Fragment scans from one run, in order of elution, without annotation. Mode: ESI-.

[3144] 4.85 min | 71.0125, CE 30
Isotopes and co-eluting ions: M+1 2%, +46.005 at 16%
strong (>30%): 71.0126
medium (5-30%): 53.0019
weak (<5%): 68.9969

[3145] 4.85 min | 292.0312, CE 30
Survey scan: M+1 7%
strong (>30%): 72.9918 100.0029

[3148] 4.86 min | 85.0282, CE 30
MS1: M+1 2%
strong (>30%): 55.0176 57.0332
medium (5-30%): 58.7310 61.2646 63.1489 85.0280

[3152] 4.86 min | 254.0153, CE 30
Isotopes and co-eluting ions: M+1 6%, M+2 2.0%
strong (>30%): 61.9870

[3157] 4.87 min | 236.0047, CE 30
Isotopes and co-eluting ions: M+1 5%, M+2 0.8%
strong (>30%): 61.9870
medium (5-30%): 142.9976

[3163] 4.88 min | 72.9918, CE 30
strong (>30%): 72.9918
weak (<5%): 51.8455

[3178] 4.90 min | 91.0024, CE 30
strong (>30%): 56.7919 74.6204 74.9379 78.7331

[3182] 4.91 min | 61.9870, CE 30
strong (>30%): 61.9870

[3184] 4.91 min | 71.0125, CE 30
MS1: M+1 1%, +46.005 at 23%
strong (>30%): 71.0125
medium (5-30%): 53.0019
weak (<5%): 68.9969

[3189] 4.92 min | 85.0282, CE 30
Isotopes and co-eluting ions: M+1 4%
strong (>30%): 55.0175 57.0333
medium (5-30%): 58.9701 85.0284

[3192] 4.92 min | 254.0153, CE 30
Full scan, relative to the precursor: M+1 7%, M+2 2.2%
strong (>30%): 61.9870

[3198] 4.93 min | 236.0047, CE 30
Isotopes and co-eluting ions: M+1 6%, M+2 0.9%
strong (>30%): 61.9870
medium (5-30%): 121.0284 142.9975

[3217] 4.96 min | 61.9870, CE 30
strong (>30%): 61.9870

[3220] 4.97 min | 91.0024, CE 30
strong (>30%): 57.1553 58.2895 62.6015

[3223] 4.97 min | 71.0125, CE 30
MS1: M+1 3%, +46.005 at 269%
strong (>30%): 71.0125
medium (5-30%): 53.0019
weak (<5%): 68.9967

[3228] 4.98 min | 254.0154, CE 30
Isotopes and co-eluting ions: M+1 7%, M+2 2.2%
strong (>30%): 61.9870

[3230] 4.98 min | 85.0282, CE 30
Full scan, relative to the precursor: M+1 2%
strong (>30%): 55.0176 57.0332 85.0285

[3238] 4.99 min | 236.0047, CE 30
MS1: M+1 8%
strong (>30%): 61.9870
medium (5-30%): 142.9977
weak (<5%): 121.0283

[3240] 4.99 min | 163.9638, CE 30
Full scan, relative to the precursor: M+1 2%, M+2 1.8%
strong (>30%): 57.9743 59.9701
medium (5-30%): 92.9627 163.9631

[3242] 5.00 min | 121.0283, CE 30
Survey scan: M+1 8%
strong (>30%): 121.0284
weak (<5%): 60.7314

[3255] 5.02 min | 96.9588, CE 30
strong (>30%): 96.9589
medium (5-30%): 79.9560
weak (<5%): 78.9578

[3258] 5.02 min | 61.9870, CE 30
strong (>30%): 61.9870

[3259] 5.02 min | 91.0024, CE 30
strong (>30%): 57.5568 62.5527 67.0120 83.5225 86.1109

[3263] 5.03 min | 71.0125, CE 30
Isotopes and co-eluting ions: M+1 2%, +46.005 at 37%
strong (>30%): 71.0125
medium (5-30%): 53.0019
weak (<5%): 68.9969

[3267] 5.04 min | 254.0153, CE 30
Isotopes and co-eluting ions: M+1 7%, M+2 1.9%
strong (>30%): 61.9870

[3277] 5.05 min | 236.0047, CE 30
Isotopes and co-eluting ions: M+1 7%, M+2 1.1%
strong (>30%): 61.9870
medium (5-30%): 142.9977

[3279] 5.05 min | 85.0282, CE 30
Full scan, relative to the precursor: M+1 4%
strong (>30%): 55.0176 57.0331 85.0281
medium (5-30%): 71.0394

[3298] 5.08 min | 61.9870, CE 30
strong (>30%): 61.9870

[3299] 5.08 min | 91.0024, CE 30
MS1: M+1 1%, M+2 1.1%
strong (>30%): 52.0770 53.0692 58.9805 65.9982 66.0044 70.0122 75.9416 83.1196

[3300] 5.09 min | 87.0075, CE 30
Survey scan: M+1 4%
strong (>30%): 87.0075
weak (<5%): 58.4030 59.0124 74.8360 84.7241

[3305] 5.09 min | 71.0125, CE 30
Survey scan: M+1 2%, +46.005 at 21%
strong (>30%): 71.0126
medium (5-30%): 53.0020
weak (<5%): 68.9971

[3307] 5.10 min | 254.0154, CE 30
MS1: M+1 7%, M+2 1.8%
strong (>30%): 61.9870

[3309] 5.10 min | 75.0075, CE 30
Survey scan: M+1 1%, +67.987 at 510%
strong (>30%): 75.0076
medium (5-30%): 50.9493 64.2876 72.4507

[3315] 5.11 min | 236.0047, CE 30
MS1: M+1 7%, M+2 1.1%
strong (>30%): 61.9870
medium (5-30%): 142.9977

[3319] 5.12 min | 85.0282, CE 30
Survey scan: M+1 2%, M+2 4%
strong (>30%): 55.0178 57.0335 85.0282
medium (5-30%): 63.5972

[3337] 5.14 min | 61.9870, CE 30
strong (>30%): 61.9870

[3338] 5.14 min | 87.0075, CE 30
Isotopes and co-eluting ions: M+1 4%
strong (>30%): 87.0076
medium (5-30%): 59.0126
weak (<5%): 56.7332 61.9141

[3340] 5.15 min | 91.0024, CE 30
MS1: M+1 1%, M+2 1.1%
strong (>30%): 70.1017

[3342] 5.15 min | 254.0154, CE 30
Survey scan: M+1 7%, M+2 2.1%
strong (>30%): 61.9870

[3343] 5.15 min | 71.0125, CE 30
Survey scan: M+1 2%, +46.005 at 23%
strong (>30%): 71.0126
medium (5-30%): 53.0020
weak (<5%): 68.9969

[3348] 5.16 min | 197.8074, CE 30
strong (>30%): 162.8383 197.8075
medium (5-30%): 160.8412

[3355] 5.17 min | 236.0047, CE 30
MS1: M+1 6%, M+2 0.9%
strong (>30%): 61.9870
medium (5-30%): 142.9977

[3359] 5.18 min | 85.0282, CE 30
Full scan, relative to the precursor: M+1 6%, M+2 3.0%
strong (>30%): 55.0175 57.0332 85.0282
medium (5-30%): 50.6384 54.1089 70.5813 81.2533

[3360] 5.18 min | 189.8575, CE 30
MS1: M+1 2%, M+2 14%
strong (>30%): 143.8642 161.8749
medium (5-30%): 61.9870 189.8575

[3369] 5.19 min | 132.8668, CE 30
strong (>30%): 132.8668
weak (<5%): 72.9916 75.0075 115.0022

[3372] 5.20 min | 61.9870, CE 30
strong (>30%): 61.9870

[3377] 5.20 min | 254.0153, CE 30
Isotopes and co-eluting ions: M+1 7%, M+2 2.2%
strong (>30%): 61.9870

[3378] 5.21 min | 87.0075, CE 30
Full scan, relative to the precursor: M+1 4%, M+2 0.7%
strong (>30%): 87.0076
weak (<5%): 53.2203 53.4054 71.4213

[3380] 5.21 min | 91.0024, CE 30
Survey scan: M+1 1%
strong (>30%): 65.0483 85.0102 86.8831

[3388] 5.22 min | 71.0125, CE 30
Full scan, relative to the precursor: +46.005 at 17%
strong (>30%): 71.0125
medium (5-30%): 53.0019
weak (<5%): 61.0936 68.9968

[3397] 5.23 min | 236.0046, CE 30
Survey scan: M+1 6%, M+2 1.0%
strong (>30%): 61.9870
medium (5-30%): 142.9977

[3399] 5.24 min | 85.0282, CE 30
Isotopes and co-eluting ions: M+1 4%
strong (>30%): 55.0175 57.0333
medium (5-30%): 54.6032 60.7314 74.8483 76.3706 85.0283

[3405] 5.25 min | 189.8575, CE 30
strong (>30%): 143.8642 161.8749
medium (5-30%): 61.9870 189.8574

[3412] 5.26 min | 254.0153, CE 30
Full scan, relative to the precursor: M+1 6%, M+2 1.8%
strong (>30%): 61.9870

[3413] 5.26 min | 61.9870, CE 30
strong (>30%): 61.9870

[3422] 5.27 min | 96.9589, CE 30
strong (>30%): 96.9589
medium (5-30%): 79.9561

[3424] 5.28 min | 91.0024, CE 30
strong (>30%): 51.6198 65.7375 65.7982

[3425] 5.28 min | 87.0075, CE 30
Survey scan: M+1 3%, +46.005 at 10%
strong (>30%): 87.0075
medium (5-30%): 79.5263 80.6361 83.2422

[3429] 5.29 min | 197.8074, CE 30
strong (>30%): 160.8414 162.8383 197.8074

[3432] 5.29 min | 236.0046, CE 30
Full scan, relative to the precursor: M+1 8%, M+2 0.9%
strong (>30%): 61.9870
medium (5-30%): 142.9977

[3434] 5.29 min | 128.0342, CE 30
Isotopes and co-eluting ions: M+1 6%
strong (>30%): 128.0342
weak (<5%): 82.0285

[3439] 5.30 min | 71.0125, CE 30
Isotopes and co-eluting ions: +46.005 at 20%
strong (>30%): 71.0125
medium (5-30%): 53.0020
weak (<5%): 59.9813 66.9270 68.9969

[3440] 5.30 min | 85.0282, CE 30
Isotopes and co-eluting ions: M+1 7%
strong (>30%): 55.0177 57.0333 85.0284
medium (5-30%): 75.0705

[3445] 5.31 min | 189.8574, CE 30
strong (>30%): 143.8643 161.8750
medium (5-30%): 61.9870 189.8575

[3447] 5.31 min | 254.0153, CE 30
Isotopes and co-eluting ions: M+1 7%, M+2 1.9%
strong (>30%): 61.9870

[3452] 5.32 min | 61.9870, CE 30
strong (>30%): 61.9870

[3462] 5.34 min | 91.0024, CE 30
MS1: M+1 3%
strong (>30%): 54.4875 80.3997

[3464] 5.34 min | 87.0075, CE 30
strong (>30%): 87.0075
medium (5-30%): 50.9305 51.6615 76.0539 85.3728

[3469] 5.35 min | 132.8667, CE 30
strong (>30%): 132.8668
weak (<5%): 71.0126 72.9915 75.0075

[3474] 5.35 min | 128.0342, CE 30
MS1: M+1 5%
strong (>30%): 128.0342
weak (<5%): 82.0285

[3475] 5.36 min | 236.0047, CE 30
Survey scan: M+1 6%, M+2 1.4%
strong (>30%): 61.9870
medium (5-30%): 142.9977

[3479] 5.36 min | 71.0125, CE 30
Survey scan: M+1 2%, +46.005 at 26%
strong (>30%): 71.0126
medium (5-30%): 53.0019
weak (<5%): 68.9969

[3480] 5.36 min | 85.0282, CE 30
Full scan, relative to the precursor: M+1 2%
strong (>30%): 55.0177 57.0332
medium (5-30%): 65.3705 70.4364

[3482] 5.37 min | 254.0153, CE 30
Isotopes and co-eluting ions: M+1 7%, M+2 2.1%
strong (>30%): 61.9870

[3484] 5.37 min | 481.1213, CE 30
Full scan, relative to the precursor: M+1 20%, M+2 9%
strong (>30%): 221.1003 301.0575 481.1215
weak (<5%): 59.0125 161.0964 237.0957

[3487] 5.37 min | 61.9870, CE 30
strong (>30%): 61.9870

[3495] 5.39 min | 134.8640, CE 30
strong (>30%): 134.8644
weak (<5%): 64.9008

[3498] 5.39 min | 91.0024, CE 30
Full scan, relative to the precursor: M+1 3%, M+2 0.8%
strong (>30%): 52.7836 66.7630

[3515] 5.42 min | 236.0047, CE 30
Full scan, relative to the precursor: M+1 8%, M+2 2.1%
strong (>30%): 61.9870
medium (5-30%): 142.9977

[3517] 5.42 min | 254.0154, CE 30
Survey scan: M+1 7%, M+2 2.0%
strong (>30%): 61.9870

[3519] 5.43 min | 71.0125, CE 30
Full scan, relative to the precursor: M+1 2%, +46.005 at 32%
strong (>30%): 71.0126
medium (5-30%): 53.0019
weak (<5%): 53.1412 68.9970

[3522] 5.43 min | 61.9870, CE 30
strong (>30%): 61.9870

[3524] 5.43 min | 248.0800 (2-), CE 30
strong (>30%): 248.0800
medium (5-30%): 184.0012
weak (<5%): 62.0185 176.9933 184.5045 191.0095 196.0245 215.2080

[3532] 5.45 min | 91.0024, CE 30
strong (>30%): 50.9983 77.1395 81.2052 84.2081

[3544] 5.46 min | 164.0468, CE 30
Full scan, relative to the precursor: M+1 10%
strong (>30%): 149.0234
medium (5-30%): 121.0284 164.0470

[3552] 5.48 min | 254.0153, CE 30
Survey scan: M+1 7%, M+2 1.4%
strong (>30%): 61.9870

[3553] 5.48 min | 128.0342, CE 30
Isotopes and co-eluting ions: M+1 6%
strong (>30%): 128.0342
weak (<5%): 82.0286

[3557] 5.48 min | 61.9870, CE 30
strong (>30%): 61.9870

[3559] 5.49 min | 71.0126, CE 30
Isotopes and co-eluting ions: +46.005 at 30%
strong (>30%): 71.0126
medium (5-30%): 53.0019
weak (<5%): 50.8187 61.5934

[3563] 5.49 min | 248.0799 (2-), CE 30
strong (>30%): 248.0801
medium (5-30%): 184.0012 184.5046
weak (<5%): 62.0185 176.9931 200.5003 215.0260

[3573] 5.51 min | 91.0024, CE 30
strong (>30%): 61.6377 65.5229 75.7490

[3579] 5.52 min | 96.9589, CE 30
strong (>30%): 96.9589
medium (5-30%): 79.9561
weak (<5%): 78.9577

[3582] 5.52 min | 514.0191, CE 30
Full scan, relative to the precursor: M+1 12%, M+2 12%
strong (>30%): 96.9589 192.0516 241.0024 259.0131 434.0623
medium (5-30%): 274.9913
weak (<5%): 74.9898

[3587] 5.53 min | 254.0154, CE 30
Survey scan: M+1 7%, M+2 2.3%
strong (>30%): 61.9870

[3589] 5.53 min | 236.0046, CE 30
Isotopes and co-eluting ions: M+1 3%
strong (>30%): 61.9870
medium (5-30%): 142.9977

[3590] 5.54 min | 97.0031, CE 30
strong (>30%): 97.0032
medium (5-30%): 78.9577 79.9562

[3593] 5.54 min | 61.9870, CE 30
strong (>30%): 61.9870

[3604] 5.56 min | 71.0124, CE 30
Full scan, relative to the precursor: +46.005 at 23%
strong (>30%): 71.0126
medium (5-30%): 53.0020
weak (<5%): 68.9968

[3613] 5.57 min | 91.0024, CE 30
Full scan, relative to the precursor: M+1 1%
strong (>30%): 62.5281

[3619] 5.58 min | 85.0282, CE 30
strong (>30%): 55.0176 57.0332 63.9393 76.3878

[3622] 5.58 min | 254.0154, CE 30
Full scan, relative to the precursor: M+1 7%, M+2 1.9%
strong (>30%): 61.9870

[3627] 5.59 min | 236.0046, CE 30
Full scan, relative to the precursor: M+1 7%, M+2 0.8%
strong (>30%): 61.9870
medium (5-30%): 142.9976

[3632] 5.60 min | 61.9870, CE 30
strong (>30%): 61.9870

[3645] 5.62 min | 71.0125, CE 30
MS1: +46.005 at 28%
strong (>30%): 71.0126
medium (5-30%): 53.0019
weak (<5%): 68.9969

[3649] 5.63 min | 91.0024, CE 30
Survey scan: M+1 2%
strong (>30%): 52.5442 84.4968

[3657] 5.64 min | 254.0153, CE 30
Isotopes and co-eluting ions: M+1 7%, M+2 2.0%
strong (>30%): 61.9870

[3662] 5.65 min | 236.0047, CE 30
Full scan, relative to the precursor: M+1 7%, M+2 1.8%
strong (>30%): 61.9871
medium (5-30%): 142.9977

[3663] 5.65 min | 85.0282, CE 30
strong (>30%): 55.0177 67.7497

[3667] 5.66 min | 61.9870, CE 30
strong (>30%): 61.9870

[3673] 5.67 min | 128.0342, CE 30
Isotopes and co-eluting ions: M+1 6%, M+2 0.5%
strong (>30%): 128.0342
weak (<5%): 82.0285

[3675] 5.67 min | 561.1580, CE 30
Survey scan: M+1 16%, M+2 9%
strong (>30%): 61.9870

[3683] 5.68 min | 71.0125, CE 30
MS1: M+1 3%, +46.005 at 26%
strong (>30%): 71.0126
medium (5-30%): 53.0019
weak (<5%): 66.2475 68.9969

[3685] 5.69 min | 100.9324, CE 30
strong (>30%): 100.9323
medium (5-30%): 73.0283
weak (<5%): 53.9506

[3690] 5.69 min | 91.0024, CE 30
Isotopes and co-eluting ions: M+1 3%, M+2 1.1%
strong (>30%): 50.2357 59.1208 62.6100

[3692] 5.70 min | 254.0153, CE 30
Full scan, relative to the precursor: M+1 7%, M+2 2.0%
strong (>30%): 61.9870

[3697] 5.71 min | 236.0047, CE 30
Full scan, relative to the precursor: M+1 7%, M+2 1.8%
strong (>30%): 61.9870
medium (5-30%): 142.9976

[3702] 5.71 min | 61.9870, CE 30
strong (>30%): 61.9870

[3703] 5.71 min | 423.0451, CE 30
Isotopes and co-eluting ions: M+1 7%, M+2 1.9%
strong (>30%): 95.9511 96.9589 98.9548 423.0464
medium (5-30%): 74.9897 75.9931 76.9855 79.9561 97.9471 98.9629

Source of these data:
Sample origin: Arabidopsis thaliana
Instrument: Thermo Q Exactive HF hybrid Orbitrap
Method: HILIC amide, negative mode
Material: plant tissue
Dataset: Arabidopsis Nit1 knockout metabolomics
Accession: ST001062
